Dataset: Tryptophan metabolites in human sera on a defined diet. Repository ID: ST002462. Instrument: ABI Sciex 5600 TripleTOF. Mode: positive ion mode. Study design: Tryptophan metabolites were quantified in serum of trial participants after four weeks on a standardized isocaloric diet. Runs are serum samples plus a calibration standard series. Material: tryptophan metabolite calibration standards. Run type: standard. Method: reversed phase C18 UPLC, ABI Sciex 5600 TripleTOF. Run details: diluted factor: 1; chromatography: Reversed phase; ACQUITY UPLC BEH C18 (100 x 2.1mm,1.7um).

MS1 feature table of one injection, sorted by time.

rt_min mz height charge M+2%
2.30 75.050 1.1e2 - -
2.30 81.076 9.2e1 - -
2.30 166.104 7.5e1 - -
2.30 82.020 6.9e1 - -
2.30 187.003 6.0e1 - -
2.30 159.060 5.3e1 - -
2.34 101.068 8.4e1 - -
2.38 243.994 6.8e1 - -
2.38 150.092 5.7e1 - -
2.42 151.127 9.3e1 - -
2.42 221.178 8.1e1 - -
2.46 128.073 1.6e2 - -
2.46 193.118 1.6e2 - -
2.46 218.956 1.2e2 - -
2.46 165.083 7.1e1 - -
2.46 244.915 6.2e1 - -
2.49 127.065 2.3e2 - -
2.49 160.092 1.9e2 - -
2.49 146.947 1.3e2 - -
2.49 187.981 1.2e2 - -
2.49 177.075 1.2e2 - -
2.49 117.067 1.1e2 - -
2.49 206.011 7.1e1 - -
2.49 102.064 6.8e1 - -
2.49 234.970 5.9e1 - -
2.49 155.194 5.3e1 - -
2.53 351.346 2.2e2 - -
2.53 369.360 1.9e2 - -
2.53 245.887 1.6e2 - -
2.53 373.150 1.5e2 - -
2.53 290.896 1.4e2 - -
2.53 185.113 1.4e2 - -
2.53 297.293 1.3e2 - -
2.53 242.284 9.8e1 - -
2.53 286.958 8.8e1 - -
2.53 164.086 8.8e1 - -
2.53 371.366 8.3e1 - -
2.53 143.005 8.2e1 - -
2.53 160.113 7.4e1 - -
2.53 137.073 6.8e1 - -
2.57 223.933 2.0e2 - -
2.57 172.151 1.7e2 - -
2.57 280.022 1.3e2 - -
2.57 373.145 1.3e2 - -
2.57 138.995 1.2e2 - -
2.57 223.089 1.1e2 - -
2.57 121.039 1.1e2 - -
2.57 199.192 9.7e1 - -
2.57 153.070 9.7e1 - -
2.57 145.049 7.9e1 - -
2.57 165.108 7.3e1 - -
2.57 186.007 7.3e1 - -
2.57 172.879 5.8e1 - -
2.61 154.982 1.0e2 - -
2.61 133.961 8.5e1 - -
2.61 174.000 7.0e1 - -
2.61 183.132 6.9e1 - -
2.61 190.129 6.5e1 - -
2.65 383.344 1.6e2 - -
2.65 153.108 9.5e1 - -
2.65 464.494 8.5e1 - -
2.65 260.967 8.3e1 - -
2.65 230.129 7.5e1 - -
2.65 229.242 6.9e1 - -
2.65 111.127 6.8e1 - -
2.65 223.194 5.2e1 - -
2.69 218.953 1.3e2 - -
2.69 116.984 1.2e2 - -
2.69 158.135 1.0e2 - -
2.69 234.889 9.5e1 - -
2.69 116.081 8.4e1 - -
2.69 185.947 6.9e1 - -
2.72 191.957 2.3e2 - -
2.72 203.075 2.2e2 - -
2.72 143.049 2.2e2 - -
2.72 193.143 2.1e2 - -
2.72 253.210 1.8e2 - -
2.72 246.891 1.8e2 - -
2.72 173.980 1.8e2 - -
2.72 209.968 1.7e2 - -
2.72 221.181 1.5e2 - -
2.72 240.207 1.5e2 - -
2.72 137.077 1.5e2 - -
2.72 293.890 1.5e2 - -
2.72 113.117 1.5e2 - -
2.72 196.934 1.5e2 - -
2.72 155.987 1.4e2 - -
2.72 141.083 1.4e2 - -
2.72 96.052 1.4e2 - -
2.72 112.085 1.4e2 - -
2.72 100.084 1.3e2 - -
2.72 218.129 1.3e2 - -
2.72 179.127 1.3e2 - -
2.72 181.116 1.2e2 - -
2.72 144.972 1.2e2 - -
2.72 83.056 1.2e2 - -
2.72 193.938 1.2e2 - -
2.72 225.937 1.0e2 - -
2.72 108.971 9.5e1 - -
2.72 197.115 9.3e1 - -
2.72 153.081 9.2e1 - -
2.72 135.092 8.7e1 - -
2.72 191.125 8.6e1 - -
2.72 230.917 8.2e1 - -
2.72 192.159 8.0e1 - -
2.72 131.964 8.0e1 - -
2.72 133.115 7.6e1 - -
2.72 111.090 6.1e1 - -
2.72 159.130 5.3e1 - -
2.76 148.950 1.1e2 - -
2.76 105.964 6.4e1 - -
2.76 119.098 6.4e1 - -
2.76 85.035 5.9e1 - -
2.76 70.070 4.8e1 - -
2.80 171.097 1.9e2 - -
2.80 184.906 1.8e2 - -
2.80 202.129 1.3e2 - -
2.80 184.115 1.3e2 - -
2.80 125.109 1.3e2 - -
2.80 108.054 1.1e2 - -
2.80 96.670 1.1e2 - -
2.80 139.088 9.7e1 - -
2.80 83.065 8.2e1 - -
2.80 88.083 7.3e1 - -
2.80 53.942 6.2e1 - -
2.80 132.016 6.1e1 - -
2.84 259.919 1.0e2 - -
2.84 260.917 9.9e1 - -
2.84 214.921 8.7e1 - -
2.88 148.110 9.4e1 - -
2.88 83.092 5.3e1 - -
2.92 172.117 8.3e1 - -
2.95 271.296 1.4e2 - -
2.95 281.084 1.3e2 - -
2.95 127.986 8.5e1 - -
2.95 165.079 7.6e1 - -
2.95 167.086 7.1e1 - -
2.95 155.124 6.7e1 - -
2.95 182.100 6.5e1 - -
2.95 124.069 5.4e1 - -
2.95 105.943 5.0e1 - -
2.99 210.958 9.0e1 - -
2.99 171.167 8.0e1 - -
2.99 355.151 6.5e1 - -
2.99 161.115 6.1e1 - -
3.03 122.975 2.0e2 - -
3.03 84.003 1.8e2 - -
3.03 215.150 1.8e2 - -
3.03 130.171 1.7e2 - -
3.03 278.944 1.6e2 - -
3.03 152.086 1.5e2 - -
3.03 197.114 1.5e2 - -
3.03 128.078 1.5e2 - -
3.03 181.952 1.5e2 - -
3.03 174.130 1.4e2 - -
3.03 102.022 1.3e2 - -
3.03 114.065 1.1e2 - -
3.03 227.166 1.1e2 - -
3.03 207.196 1.0e2 - -
3.03 80.030 9.7e1 - -
3.03 81.943 9.4e1 - -
3.03 144.997 8.7e1 - -
3.03 122.092 8.6e1 - -
3.03 150.143 7.6e1 - -
3.03 130.021 7.1e1 - -
3.03 189.886 6.8e1 - -
3.03 113.143 5.0e1 - -
3.07 279.127 2.2e2 - -
3.07 371.361 8.3e1 - -
3.07 130.174 6.9e1 - -
3.11 465.509 1.5e2 - -
3.11 151.092 1.2e2 - -
3.11 201.033 9.9e1 - -
3.11 150.042 9.4e1 - -
3.11 147.967 9.3e1 - -
3.11 258.127 7.3e1 - -
3.11 140.977 6.7e1 - -
3.11 257.277 6.5e1 - -
3.11 133.963 6.5e1 - -
3.11 123.128 4.0e1 - -
3.15 101.068 8.2e1 - -
3.15 237.966 7.1e1 - -
3.15 156.082 6.3e1 - -
3.15 125.072 5.7e1 - -
3.18 194.141 1.5e2 - -
3.18 125.997 1.3e2 - -
3.18 131.998 1.2e2 - -
3.18 109.076 1.1e2 - -
3.18 102.962 9.5e1 - -
3.18 138.068 9.0e1 - -
3.18 93.077 6.5e1 - -
3.18 81.039 6.1e1 - -
3.22 156.119 1.3e2 - -
3.22 144.115 1.3e2 - -
3.22 186.133 7.2e1 - -
3.22 163.092 6.9e1 - -
3.22 168.086 6.4e1 - -
3.22 83.091 4.9e1 - -
3.26 313.182 2.4e2 - -
3.26 87.950 2.1e2 - -
3.26 183.131 2.1e2 - -
3.26 279.193 1.7e2 - -
3.26 197.149 1.7e2 - -
3.26 209.962 1.6e2 - -
3.26 139.053 1.5e2 - -
3.26 373.145 1.3e2 - -
3.26 166.105 1.3e2 - -
3.26 138.000 1.3e2 - -
3.26 235.233 1.1e2 - -
3.26 167.125 1.0e2 - -
3.26 91.021 7.4e1 - -
3.26 77.044 3.9e1 - -
3.34 105.944 4.7e1 - -
3.38 128.046 7.6e1 - -
3.38 178.141 5.3e1 - -
3.41 141.108 1.4e2 - -
3.41 148.113 1.3e2 - -
3.41 151.128 1.2e2 - -
3.41 191.127 1.1e2 - -
3.41 82.020 7.4e1 - -
3.41 184.981 6.7e1 - -
3.41 133.042 5.8e1 - -
3.45 239.118 1.3e2 - -
3.45 210.962 7.9e1 - -
3.45 223.090 7.8e1 - -
3.45 168.118 7.6e1 - -
3.45 111.090 6.7e1 - -
3.45 144.977 6.4e1 - -
3.45 225.938 5.7e1 - -
3.45 95.057 4.5e1 - -
3.49 148.950 9.1e1 - -
3.49 100.121 7.0e1 - -
3.49 148.992 4.9e1 - -
3.53 128.082 1.3e2 - -
3.53 234.891 8.8e1 - -
3.53 190.129 6.5e1 - -
3.53 129.967 6.1e1 - -
3.53 178.107 4.5e1 - -
3.53 56.945 3.7e1 - -
3.57 217.028 2.3e2 - -
3.57 271.298 2.2e2 - -
3.57 103.966 2.2e2 - -
3.57 215.998 2.1e2 - -
3.57 367.343 2.0e2 - -
3.57 154.984 1.8e2 - -
3.57 163.958 1.7e2 - -
3.57 214.923 1.7e2 - -
3.57 230.917 1.5e2 - -
3.57 107.096 1.1e2 - -
3.57 144.118 1.1e2 - -
3.57 132.975 1.1e2 - -
3.57 229.243 1.0e2 - -
3.57 163.129 1.0e2 - -
3.57 121.112 1.0e2 - -
3.57 180.085 9.1e1 - -
3.57 248.141 8.9e1 - -
3.57 100.050 5.1e1 - -
3.57 117.067 4.9e1 - -
3.57 149.075 4.1e1 - -
3.57 77.947 4.1e1 - -
3.61 124.098 9.5e1 - -
3.61 201.030 8.4e1 - -
3.61 114.065 6.0e1 - -
3.61 137.146 4.5e1 - -
3.64 157.102 1.6e2 - -
3.64 95.980 5.5e1 - -
3.68 181.108 1.3e2 - -
3.68 219.921 8.0e1 - -
3.68 130.570 5.4e1 - -
3.72 179.126 1.3e2 - -
3.72 144.999 7.9e1 - -
3.72 127.984 7.4e1 - -
3.76 72.086 6.4e1 - -
3.80 126.068 2.4e2 - -
3.80 173.098 2.3e2 - -
3.80 171.015 2.2e2 - -
3.80 351.349 2.1e2 - -
3.80 253.937 2.1e2 - -
3.80 290.894 2.0e2 - -
3.80 139.126 1.9e2 - -
3.80 143.950 1.9e2 - -
3.80 169.115 1.9e2 - -
3.80 115.951 1.8e2 - -
3.80 154.102 1.8e2 - -
3.80 212.906 1.8e2 - -
3.80 90.514 1.8e2 - -
3.80 101.949 1.7e2 - -
3.80 112.088 1.7e2 - -
3.80 158.099 1.7e2 - -
3.80 132.078 1.7e2 - -
3.80 241.912 1.7e2 - -
3.80 182.103 1.7e2 - -
3.80 96.054 1.6e2 - -
3.80 235.198 1.6e2 - -
3.80 392.339 1.6e2 - -
3.80 253.983 1.6e2 - -
3.80 187.081 1.6e2 - -
3.80 143.096 1.6e2 - -
3.80 115.098 1.5e2 - -
3.80 119.097 1.5e2 - -
3.80 245.884 1.5e2 - -
3.80 99.957 1.5e2 - -
3.80 170.100 1.5e2 - -
3.80 193.938 1.4e2 - -
3.80 102.100 1.4e2 - -
3.80 102.021 1.4e2 - -
3.80 195.195 1.4e2 - -
3.80 137.076 1.4e2 - -
3.80 215.996 1.4e2 - -
3.80 170.135 1.3e2 - -
3.80 155.019 1.2e2 - -
3.80 84.952 1.2e2 - -
3.80 95.093 1.2e2 - -
3.80 96.669 1.1e2 - -
3.80 138.000 1.1e2 - -
3.80 151.127 1.1e2 - -
3.80 158.019 1.1e2 - -
3.80 121.039 1.1e2 - -
3.80 185.209 1.0e2 - -
3.80 185.947 1.0e2 - -
3.80 138.069 1.0e2 - -
3.80 116.939 9.9e1 - -
3.80 293.893 9.9e1 - -
3.80 98.068 9.9e1 - -
3.80 135.057 9.8e1 - -
3.80 135.940 9.8e1 - -
3.80 131.942 9.7e1 - -
3.80 87.051 9.3e1 - -
3.80 147.058 9.3e1 - -
3.80 181.142 9.2e1 - -
3.80 109.038 9.2e1 - -
3.80 209.962 8.8e1 - -
3.80 131.130 8.8e1 - -
3.80 268.135 8.8e1 - -
3.80 127.124 8.6e1 - -
3.80 145.050 8.3e1 - -
3.80 182.138 8.2e1 - -
3.80 121.076 7.7e1 - -
3.80 155.988 7.3e1 - -
3.80 133.113 7.1e1 - -
3.80 108.971 6.8e1 - -
3.84 239.118 1.4e2 - -
3.84 144.116 1.2e2 - -
3.84 70.996 1.1e2 - -
3.84 197.983 9.8e1 - -
3.84 180.125 7.9e1 - -
3.84 159.129 6.8e1 - -
3.84 88.083 5.8e1 - -
3.84 74.943 5.3e1 - -
3.84 177.111 4.7e1 - -
3.91 197.932 9.9e1 - -
3.91 74.065 9.3e1 - -
3.91 270.313 8.5e1 - -
3.91 188.958 6.1e1 - -
3.91 161.982 5.0e1 - -
3.95 271.295 2.3e2 - -
3.95 335.168 2.2e2 - -
3.95 257.280 1.8e2 - -
3.95 239.265 1.6e2 - -
3.95 133.943 1.4e2 - -
3.95 260.969 1.3e2 - -
3.95 184.904 1.2e2 - -
3.95 132.016 1.2e2 - -
3.95 165.079 1.2e2 - -
3.95 153.107 1.0e2 - -
3.95 94.073 1.0e2 - -
3.95 381.328 9.8e1 - -
3.95 83.946 9.6e1 - -
3.95 211.130 9.4e1 - -
3.95 281.085 8.4e1 - -
3.95 102.064 8.0e1 - -
3.95 87.932 6.1e1 - -
3.99 181.952 1.7e2 - -
3.99 384.350 1.6e2 - -
3.99 464.501 1.4e2 - -
3.99 236.198 1.0e2 - -
3.99 206.048 9.3e1 - -
3.99 229.242 6.2e1 - -
3.99 267.018 5.1e1 - -
3.99 127.063 4.8e1 - -
4.03 191.957 2.2e2 - -
4.03 235.196 2.1e2 - -
4.03 223.932 2.1e2 - -
4.03 203.075 2.0e2 - -
4.03 172.995 2.0e2 - -
4.03 160.980 1.6e2 - -
4.03 139.053 1.5e2 - -
4.03 383.341 1.4e2 - -
4.03 327.120 1.3e2 - -
4.03 221.178 1.1e2 - -
4.03 162.991 1.1e2 - -
4.03 176.998 1.0e2 - -
4.03 123.093 8.5e1 - -
4.03 140.975 7.6e1 - -
4.03 120.093 7.2e1 - -
4.03 261.159 6.8e1 - -
4.03 215.151 6.8e1 - -
4.03 144.996 6.0e1 - -
4.03 161.113 5.9e1 - -
4.03 135.008 5.8e1 - -
